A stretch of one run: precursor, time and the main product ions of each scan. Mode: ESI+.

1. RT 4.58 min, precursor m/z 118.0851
productMz <- c(97.827, 98.563, 105.233, 118.087)
ab <- c(20, 19, 3, 100)

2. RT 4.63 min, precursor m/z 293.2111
productMz <- c(83.050, 95.083, 99.042, 123.041, 131.087, 133.054, 147.122, 151.080, 151.110, 155.104, 159.120, 163.112, 174.093, 177.149, 221.116, 224.076, 236.170, 257.135, 275.198, 277.178, 277.218, 293.213)
ab <- c(33, 30, 31, 32, 31, 39, 31, 38, 60, 31, 35, 31, 32, 33, 31, 32, 31, 32, 72, 36, 100, 66)

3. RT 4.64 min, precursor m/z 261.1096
productMz <- c(83.097, 95.082, 113.063, 121.910, 127.109, 129.831, 139.080, 159.113, 167.060, 167.101, 176.111, 178.886, 183.136, 185.226, 197.123, 198.048, 200.168, 205.180, 227.169, 228.126, 245.081, 261.111)
ab <- c(7, 4, 5, 5, 5, 5, 5, 5, 5, 4, 4, 5, 6, 5, 5, 6, 5, 6, 4, 5, 6, 100)

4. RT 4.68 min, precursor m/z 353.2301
productMz <- c(105.033, 125.096, 131.088, 139.112, 149.095, 173.116, 179.072, 185.072, 201.120, 207.112, 223.133, 258.159, 263.238, 275.186, 297.120, 297.181, 305.192, 317.212, 333.206, 334.244, 351.219, 353.229)
ab <- c(24, 25, 18, 25, 20, 22, 18, 19, 20, 23, 18, 21, 23, 21, 19, 24, 27, 21, 20, 25, 45, 100)

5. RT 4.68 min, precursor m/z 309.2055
productMz <- c(95.084, 97.100, 109.099, 149.095, 151.075, 155.106, 157.105, 174.098, 175.080, 176.116, 193.089, 193.124, 194.126, 201.168, 207.138, 226.283, 257.186, 273.183, 275.204, 291.195, 294.187, 309.208)
ab <- c(83, 77, 48, 74, 48, 64, 47, 44, 49, 46, 56, 61, 70, 54, 79, 51, 100, 46, 85, 64, 47, 96)

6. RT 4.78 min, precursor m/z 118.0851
productMz <- c(74.898, 91.047, 118.086)
ab <- c(11, 24, 100)

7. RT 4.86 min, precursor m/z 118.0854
productMz <- c(118.084, 118.396)
ab <- c(100, 7)

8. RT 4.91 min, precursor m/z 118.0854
productMz <- c(76.588, 118.084)
ab <- c(1, 100)

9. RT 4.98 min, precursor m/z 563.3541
productMz <- c(161.138, 175.152, 179.113, 181.083, 227.129, 233.075, 249.112, 267.154, 293.210, 316.160, 364.211, 419.235, 422.264, 447.264, 455.218, 509.350, 545.378, 560.320, 560.367, 561.268, 561.341, 563.355)
ab <- c(9, 10, 8, 12, 12, 11, 8, 10, 13, 8, 9, 9, 10, 12, 8, 9, 10, 9, 10, 9, 29, 100)

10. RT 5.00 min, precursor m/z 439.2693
productMz <- c(93.069, 107.087, 116.084, 121.065, 147.119, 163.079, 181.118, 189.109, 193.125, 227.128, 228.129, 231.120, 270.096, 289.105, 289.170, 404.245, 405.261, 421.198, 423.256, 423.322, 437.249, 439.268)
ab <- c(16, 18, 19, 17, 17, 20, 26, 16, 19, 24, 27, 15, 17, 17, 15, 16, 17, 17, 19, 20, 19, 100)

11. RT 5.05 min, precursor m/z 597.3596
productMz <- c(97.063, 127.114, 153.089, 175.110, 191.108, 207.137, 267.159, 277.172, 283.160, 291.195, 293.169, 309.174, 312.040, 337.101, 338.113, 423.192, 545.394, 548.216, 561.328, 594.383, 595.348, 597.357)
ab <- c(16, 22, 21, 16, 24, 21, 20, 23, 24, 20, 17, 16, 16, 20, 20, 18, 18, 25, 17, 17, 59, 100)

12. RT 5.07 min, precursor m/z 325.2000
productMz <- c(92.055, 97.103, 99.077, 105.072, 111.122, 123.116, 149.095, 151.074, 167.101, 172.105, 179.116, 189.116, 191.104, 193.118, 233.149, 251.165, 289.183, 290.179, 305.171, 307.188, 323.181, 325.198)
ab <- c(54, 58, 96, 56, 51, 53, 56, 93, 53, 56, 73, 54, 52, 52, 53, 52, 67, 52, 55, 100, 75, 60)

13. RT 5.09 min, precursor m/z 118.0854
productMz <- c(101.060, 118.086)
ab <- c(19, 100)

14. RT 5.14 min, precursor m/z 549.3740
productMz <- c(143.106, 171.103, 189.113, 195.101, 227.130, 233.077, 245.140, 246.135, 269.182, 279.151, 337.105, 338.107, 359.240, 369.226, 371.234, 387.237, 388.240, 511.328, 529.336, 530.335, 547.358, 549.376)
ab <- c(12, 26, 11, 12, 16, 27, 15, 12, 13, 12, 100, 34, 33, 30, 12, 62, 20, 15, 47, 19, 91, 78)

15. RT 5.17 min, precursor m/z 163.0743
productMz <- c(95.089, 105.033, 106.035, 144.010, 163.075)
ab <- c(6, 54, 9, 19, 100)

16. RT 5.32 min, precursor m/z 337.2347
productMz <- c(121.100, 129.087, 136.114, 137.059, 146.096, 151.097, 191.144, 199.135, 203.144, 208.072, 208.864, 215.180, 216.936, 231.178, 251.118, 260.143, 265.234, 277.125, 315.152, 335.219, 335.689, 337.235)
ab <- c(8, 8, 8, 11, 8, 9, 9, 10, 8, 8, 8, 9, 9, 8, 9, 8, 9, 8, 8, 49, 8, 100)

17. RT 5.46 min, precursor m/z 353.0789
productMz <- c(101.060, 113.056, 121.117, 137.059, 139.110, 148.121, 162.060, 173.153, 175.144, 194.107, 207.135, 209.151, 233.119, 275.200, 277.208, 287.206, 319.223, 334.232, 337.267, 351.212, 351.328, 353.079)
ab <- c(12, 13, 13, 12, 11, 14, 13, 11, 11, 12, 14, 13, 11, 11, 21, 12, 14, 11, 12, 20, 12, 100)

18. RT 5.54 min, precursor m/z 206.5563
productMz <- c(105.032, 150.124, 160.988, 161.845, 166.096, 178.133, 179.004, 186.044, 187.114, 189.928, 191.083, 195.050, 197.017, 204.000, 204.060, 204.913)
ab <- c(100, 10, 19, 5, 17, 18, 23, 18, 19, 19, 13, 24, 16, 17, 18, 7)

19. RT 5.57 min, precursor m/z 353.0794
productMz <- c(85.062, 113.094, 123.123, 125.103, 133.086, 139.054, 145.043, 161.135, 184.076, 237.148, 253.169, 261.190, 261.225, 262.225, 290.205, 293.220, 313.146, 337.278, 343.808, 351.167, 351.209, 353.077)
ab <- c(43, 42, 50, 51, 44, 44, 44, 54, 46, 52, 48, 43, 57, 52, 42, 46, 46, 58, 48, 48, 54, 100)

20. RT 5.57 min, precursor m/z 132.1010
productMz <- c(86.095, 86.110, 87.015, 87.104, 105.067, 113.964, 114.852, 126.025, 132.102)
ab <- c(100, 14, 6, 15, 14, 16, 12, 13, 87)

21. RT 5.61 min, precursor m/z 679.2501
productMz <- c(166.098, 169.103, 190.122, 227.130, 245.229, 264.244, 337.105, 338.109, 339.109, 365.136, 365.186, 365.198, 365.229, 366.138, 367.143, 367.248, 371.206, 411.232, 475.335, 659.457, 676.426, 677.394)
ab <- c(3, 3, 3, 4, 3, 5, 34, 10, 5, 100, 4, 3, 6, 32, 4, 5, 3, 3, 3, 3, 3, 4)

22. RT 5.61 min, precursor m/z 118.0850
productMz <- c(89.059, 96.135, 114.930, 118.084)
ab <- c(15, 20, 7, 100)

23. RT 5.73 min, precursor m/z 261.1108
productMz <- c(84.959, 91.051, 95.082, 98.982, 133.104, 135.081, 163.079, 170.887, 181.043, 184.097, 187.111, 203.180, 208.138, 209.117, 225.187, 227.133, 227.157, 232.112, 234.152, 244.204, 259.281, 261.111)
ab <- c(21, 24, 19, 21, 14, 24, 19, 17, 18, 23, 16, 17, 19, 22, 21, 15, 20, 20, 22, 18, 19, 100)

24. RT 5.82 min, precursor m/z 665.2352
productMz <- c(109.101, 170.851, 186.151, 193.124, 205.083, 209.151, 276.907, 277.102, 334.175, 335.226, 337.106, 338.109, 349.199, 351.121, 352.119, 353.079, 354.079, 647.440, 654.367, 662.416, 663.343, 663.412)
ab <- c(8, 9, 8, 15, 12, 8, 9, 8, 9, 14, 90, 21, 10, 100, 43, 40, 9, 9, 9, 9, 15, 22)

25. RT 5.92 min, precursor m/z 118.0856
productMz <- c(99.950, 118.086)
ab <- c(10, 100)

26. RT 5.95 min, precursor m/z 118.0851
productMz <- c(99.043, 113.058, 113.961, 118.084)
ab <- c(19, 9, 11, 100)

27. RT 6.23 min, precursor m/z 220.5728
productMz <- c(96.065, 99.079, 101.056, 105.033, 109.097, 141.819, 149.020, 163.074, 172.108, 175.144, 177.032, 178.801, 179.000, 185.077, 192.153, 197.031, 209.064, 212.966, 212.989, 215.021, 218.052)
ab <- c(25, 44, 21, 100, 38, 35, 36, 53, 42, 38, 16, 30, 35, 25, 15, 35, 39, 33, 35, 50, 15)

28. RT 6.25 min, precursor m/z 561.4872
productMz <- c(95.085, 97.099, 133.084, 157.087, 175.094, 177.111, 228.130, 229.103, 307.261, 319.269, 337.104, 357.222, 371.237, 392.372, 401.218, 525.339, 527.324, 545.334, 559.196, 559.329, 559.375, 561.487)
ab <- c(11, 8, 9, 10, 11, 9, 10, 8, 9, 11, 8, 10, 17, 10, 9, 7, 17, 9, 8, 8, 11, 100)

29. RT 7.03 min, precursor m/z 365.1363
productMz <- c(107.084, 133.084, 151.096, 153.067, 155.096, 165.077, 175.018, 180.998, 187.149, 251.046, 251.086, 252.051, 252.108, 253.055, 310.244, 324.154, 347.313, 347.379, 348.314, 350.266, 363.219, 365.138)
ab <- c(2, 3, 8, 2, 2, 3, 2, 2, 2, 48, 2, 5, 2, 3, 2, 2, 12, 2, 4, 2, 2, 100)

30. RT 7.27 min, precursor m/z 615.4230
productMz <- c(87.044, 99.041, 128.956, 133.083, 133.103, 177.111, 200.104, 228.201, 261.109, 316.285, 331.249, 396.373, 403.340, 415.246, 453.400, 579.225, 597.462, 598.458, 599.457, 610.414, 612.418, 615.422)
ab <- c(8, 8, 7, 23, 7, 10, 7, 7, 7, 11, 7, 8, 7, 9, 7, 7, 20, 10, 8, 8, 14, 100)

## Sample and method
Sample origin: Homo sapiens
MS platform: maXis
Preparation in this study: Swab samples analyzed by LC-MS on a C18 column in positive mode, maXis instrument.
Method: C18 column, positive mode, maXis
Material: skin swab, hand
Study: Surferbiome London
Tags: surferbiome, american gut
